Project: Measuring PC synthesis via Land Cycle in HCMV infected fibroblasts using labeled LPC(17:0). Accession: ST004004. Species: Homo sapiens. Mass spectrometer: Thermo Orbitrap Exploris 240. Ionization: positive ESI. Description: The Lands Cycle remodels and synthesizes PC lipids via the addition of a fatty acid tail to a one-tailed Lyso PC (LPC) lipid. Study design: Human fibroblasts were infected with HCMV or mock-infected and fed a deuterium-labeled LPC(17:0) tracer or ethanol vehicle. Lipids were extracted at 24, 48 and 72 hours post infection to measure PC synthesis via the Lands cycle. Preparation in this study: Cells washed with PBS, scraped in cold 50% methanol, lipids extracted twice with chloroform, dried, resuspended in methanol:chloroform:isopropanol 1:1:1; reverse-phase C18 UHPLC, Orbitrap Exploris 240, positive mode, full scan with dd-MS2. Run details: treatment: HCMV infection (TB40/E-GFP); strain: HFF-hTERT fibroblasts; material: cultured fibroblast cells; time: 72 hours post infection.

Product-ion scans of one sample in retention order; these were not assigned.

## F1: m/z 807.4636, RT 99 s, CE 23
171.8825	167
202.0596	258
216.9237	199
228.9637	218
254.8244	369
370.7411	241
372.7383	349
399.7570	259
430.6972	748
432.6949	388
457.7145	451
459.7113	210
488.6549	999
490.6508	882
515.6742	310
517.6724	225
546.6155	255
548.6085	233
573.6300	247
575.6282	259
606.5683	384
641.9881	174

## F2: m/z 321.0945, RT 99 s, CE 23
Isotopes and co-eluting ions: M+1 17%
61.9175	63
71.9746	59
80.9321	62
81.8822	57
97.0280	62
181.0020	62
309.1024	71
321.0942	999

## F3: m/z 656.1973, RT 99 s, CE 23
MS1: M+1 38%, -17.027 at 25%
110.9135	542
228.9594	999
228.9721	622
252.9321	486
326.1934	497
595.8288	536
634.3055	515

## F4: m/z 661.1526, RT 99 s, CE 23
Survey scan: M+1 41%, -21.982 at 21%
82.0906	16
89.0597	15
215.0308	23
233.2201	19
237.0755	75
429.1184	49
527.6885	17
661.1513	999

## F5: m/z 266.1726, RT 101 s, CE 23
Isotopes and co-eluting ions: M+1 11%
76.8760	6
178.1056	7
225.9647	6
228.9680	10
231.9182	6
266.1724	999

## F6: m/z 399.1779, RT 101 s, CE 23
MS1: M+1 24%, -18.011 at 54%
64.0515	13
71.8755	14
125.1512	16
228.9706	24
266.0968	16
282.8390	15
298.2733	14
329.2179	16
399.1773	999

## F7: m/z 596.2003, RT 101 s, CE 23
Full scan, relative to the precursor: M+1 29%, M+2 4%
130.0917	5
168.9119	5
216.9240	5
228.9636	12
307.2675	5
585.9465	5
596.1995	999

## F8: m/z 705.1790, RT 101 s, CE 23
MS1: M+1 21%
116.9766	22
141.1656	26
160.9169	21
170.8255	24
206.2113	23
237.0759	46
240.8917	20
253.9640	26
302.9289	23
533.2569	22
624.5317	23
659.0076	22
687.4973	25
705.1775	999

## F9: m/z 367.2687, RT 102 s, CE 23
52.0237	133
55.9100	158
58.0266	145
160.0426	795
276.7591	146
280.0640	142
335.1065	313
359.2905	145
367.2671	999

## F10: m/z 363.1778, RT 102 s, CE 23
86.9013	28
133.8680	30
228.9633	36
228.9983	34
233.9912	31
363.1782	999

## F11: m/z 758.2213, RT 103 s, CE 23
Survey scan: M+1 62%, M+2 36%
80.9554	58
149.0451	95
167.0562	114
202.0889	109
210.1736	55
221.0847	221
225.0436	142
228.9642	135
239.0952	231
281.0510	489
295.1029	72
299.0617	999
341.0178	119
355.0703	446
359.0273	300
359.6788	59
415.0369	443
429.0884	722
503.1060	681
590.7273	52

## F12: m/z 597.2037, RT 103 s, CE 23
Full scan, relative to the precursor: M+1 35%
193.1443	7
235.8454	9
323.8122	6
371.9111	8
412.7889	7
561.6135	7
597.2026	999

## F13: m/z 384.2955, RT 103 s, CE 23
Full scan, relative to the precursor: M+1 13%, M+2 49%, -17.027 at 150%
109.0726	474
138.8169	362
146.1693	400
228.9616	999
297.8336	465

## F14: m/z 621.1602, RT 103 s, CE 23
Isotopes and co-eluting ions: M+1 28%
114.9760	15
148.9721	18
149.0229	21
193.0496	92
237.0756	38
409.1830	17
577.1337	174
621.1591	999

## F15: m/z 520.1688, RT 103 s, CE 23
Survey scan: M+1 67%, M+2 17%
78.0034	16
154.1809	19
260.0680	16
520.1683	999

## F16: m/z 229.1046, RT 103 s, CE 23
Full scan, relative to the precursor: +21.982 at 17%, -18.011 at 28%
74.9469	12
82.0025	13
109.1011	16
229.1046	999

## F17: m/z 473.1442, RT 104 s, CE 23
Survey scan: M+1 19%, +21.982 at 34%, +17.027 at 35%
81.9859	10
130.1625	12
180.1106	10
210.0144	9
228.9708	11
262.3004	8
385.0917	46
403.1049	10
410.0050	10
429.1171	131
473.1438	999

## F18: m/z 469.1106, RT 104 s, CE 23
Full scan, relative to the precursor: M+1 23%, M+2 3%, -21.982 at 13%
89.0144	11
96.1061	12
228.9644	22
420.7060	11
438.4034	12
469.1100	999

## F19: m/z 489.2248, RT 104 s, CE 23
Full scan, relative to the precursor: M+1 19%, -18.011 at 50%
130.8916	19
166.9529	19
217.8712	16
228.9679	25
254.8236	23
325.3387	23
371.4291	20
463.9934	20
489.2240	999

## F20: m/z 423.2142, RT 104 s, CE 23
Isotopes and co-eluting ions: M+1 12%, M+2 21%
61.0528	23
135.9332	23
205.8511	22
279.3084	23
304.6830	20
389.4009	22
423.2129	999

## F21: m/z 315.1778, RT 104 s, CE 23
97.0666	15
153.8846	18
202.0657	34
228.9677	24
234.7838	17
256.2705	16
293.2594	15
315.1775	999

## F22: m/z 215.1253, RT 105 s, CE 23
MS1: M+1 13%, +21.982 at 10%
112.9472	7
156.9904	6
173.0777	6
215.1254	999

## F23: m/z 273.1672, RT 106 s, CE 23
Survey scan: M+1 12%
273.1670	999

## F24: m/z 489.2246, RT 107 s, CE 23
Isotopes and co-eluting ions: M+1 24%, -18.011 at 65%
55.0790	670
78.0937	648
99.1315	657
139.0164	734
158.9752	698
228.9700	999

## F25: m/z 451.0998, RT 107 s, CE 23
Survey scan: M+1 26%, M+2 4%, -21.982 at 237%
202.0658	6
451.0996	999

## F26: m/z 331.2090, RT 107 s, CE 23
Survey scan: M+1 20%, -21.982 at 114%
88.9791	7
331.2090	999

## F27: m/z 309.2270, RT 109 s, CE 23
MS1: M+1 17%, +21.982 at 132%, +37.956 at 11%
126.1391	172
128.0529	144
174.0580	999
206.0626	158
228.9699	204
253.0639	160
263.1215	306

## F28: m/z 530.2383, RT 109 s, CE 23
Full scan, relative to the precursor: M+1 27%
92.1210	462
93.0457	470
106.0113	495
111.1484	478
228.9648	999
341.8879	524
349.9930	510

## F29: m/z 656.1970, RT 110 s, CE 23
90.9367	363
99.5084	311
133.7840	363
228.9644	999
436.4968	319

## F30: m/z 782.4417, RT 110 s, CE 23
152.1246	178
228.9622	265
256.8210	484
298.9888	218
314.7822	238
372.7381	331
425.7990	226
430.6970	423
432.6933	999
434.6894	303
488.6555	275
490.6538	621
492.6514	290
546.6144	498
548.6093	643
550.6086	452
606.5698	209
608.5660	287

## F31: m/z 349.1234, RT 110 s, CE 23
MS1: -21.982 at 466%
62.9818	80
91.1031	26
189.0498	442
228.9681	86
229.9095	30
231.0611	55
233.0402	130
267.8167	24
289.1023	331
349.1235	999

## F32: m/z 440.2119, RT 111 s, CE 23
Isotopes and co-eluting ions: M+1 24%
219.0248	9
332.8815	9
440.2119	999

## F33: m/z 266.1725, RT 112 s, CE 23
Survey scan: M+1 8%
178.0744	5
228.9710	6
266.1724	999

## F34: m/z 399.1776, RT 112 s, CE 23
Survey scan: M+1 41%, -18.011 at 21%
173.9821	14
228.9656	132
247.7763	15
263.1933	16
399.1774	999

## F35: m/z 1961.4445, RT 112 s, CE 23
222.3505	720
228.9664	999
835.8925	609
920.2408	745
1422.4877	635
1611.7407	770
1697.8292	739

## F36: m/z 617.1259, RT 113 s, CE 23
165.8768	33
215.0315	72
228.9641	71
237.0755	48
270.9475	33
300.9292	40
448.3985	37
559.6362	38
617.1217	999

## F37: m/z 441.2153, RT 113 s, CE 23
53.0135	8
57.9743	9
115.9433	8
145.0520	8
171.9594	8
324.2218	8
399.0396	8
441.2205	999

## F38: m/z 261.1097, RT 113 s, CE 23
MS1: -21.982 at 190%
116.9316	25
129.8347	27
153.1713	22
169.9625	20
177.1637	25
200.8666	28
228.9639	26
261.1096	999

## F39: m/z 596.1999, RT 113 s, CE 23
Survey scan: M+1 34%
202.0891	9
228.9644	10
596.1995	999

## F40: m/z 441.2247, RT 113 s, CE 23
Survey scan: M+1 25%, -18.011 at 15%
68.0471	7
81.8775	9
82.8911	8
92.8880	7
228.9716	17
267.9978	7
312.0626	7
340.7496	6
389.4626	6
441.2211	999
